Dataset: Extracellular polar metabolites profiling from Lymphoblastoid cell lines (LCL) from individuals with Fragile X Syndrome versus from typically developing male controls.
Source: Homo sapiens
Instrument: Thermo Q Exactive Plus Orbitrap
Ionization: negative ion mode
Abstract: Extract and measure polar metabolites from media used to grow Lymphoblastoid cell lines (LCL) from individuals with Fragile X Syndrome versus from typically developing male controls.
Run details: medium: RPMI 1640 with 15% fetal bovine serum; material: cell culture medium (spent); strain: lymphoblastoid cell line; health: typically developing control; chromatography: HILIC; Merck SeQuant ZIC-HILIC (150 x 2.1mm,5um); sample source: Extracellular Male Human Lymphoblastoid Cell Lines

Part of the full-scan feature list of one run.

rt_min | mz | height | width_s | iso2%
12.69 | 202.073 | 2.5e5 | 42 | -
12.69 | 149.046 | 2.3e5 | 32 | -
12.69 | 214.073 | 1.7e5 | 22 | -
12.69 | 116.024 | 1.7e5 | 33 | -
12.69 | 156.056 | 1.0e5 | 32 | -
12.69 | 205.072 | 9.8e4 | 28 | -
12.69 | 176.046 | 9.6e4 | 19 | -
12.69 | 161.082 | 8.6e4 | 32 | -
12.69 | 135.066 | 8.3e4 | 26 | -
12.69 | 242.104 | 8.1e4 | 3 | -
12.69 | 164.082 | 8.1e4 | 30 | -
12.69 | 107.036 | 7.8e4 | 13 | -
12.69 | 239.105 | 7.7e4 | 6 | -
12.69 | 185.046 | 7.4e4 | 19 | -
12.69 | 191.093 | 7.2e4 | 35 | -
12.69 | 240.089 | 7.0e4 | 6 | -
12.69 | 243.100 | 6.9e4 | 13 | -
12.69 | 255.100 | 6.7e4 | 9 | -
12.69 | 189.041 | 6.2e4 | 10 | -
12.69 | 188.093 | 5.0e4 | 30 | -
12.69 | 197.082 | 4.8e4 | 19 | -
12.69 | 253.084 | 4.7e4 | 26 | -
12.71 | 201.077 | 1.6e5 | 32 | -
12.71 | 184.062 | 1.6e5 | 33 | -
12.71 | 213.089 | 1.2e5 | 20 | -
12.71 | 200.057 | 1.1e5 | 32 | -
12.71 | 196.062 | 1.1e5 | 26 | -
12.71 | 147.030 | 1.1e5 | 20 | -
12.71 | 150.030 | 1.0e5 | 42 | -
12.71 | 200.093 | 9.9e4 | 33 | -
12.71 | 89.013 | 9.7e4 | 33 | -
12.71 | 158.035 | 9.6e4 | 20 | -
12.71 | 199.062 | 8.6e4 | 35 | -
12.71 | 211.073 | 8.5e4 | 20 | -
12.71 | 151.050 | 8.5e4 | 35 | -
12.71 | 155.035 | 8.4e4 | 16 | -
12.71 | 172.051 | 7.0e4 | 33 | -
12.71 | 135.019 | 6.6e4 | 33 | -
12.71 | 162.030 | 6.3e4 | 28 | -
12.71 | 182.046 | 6.2e4 | 25 | -
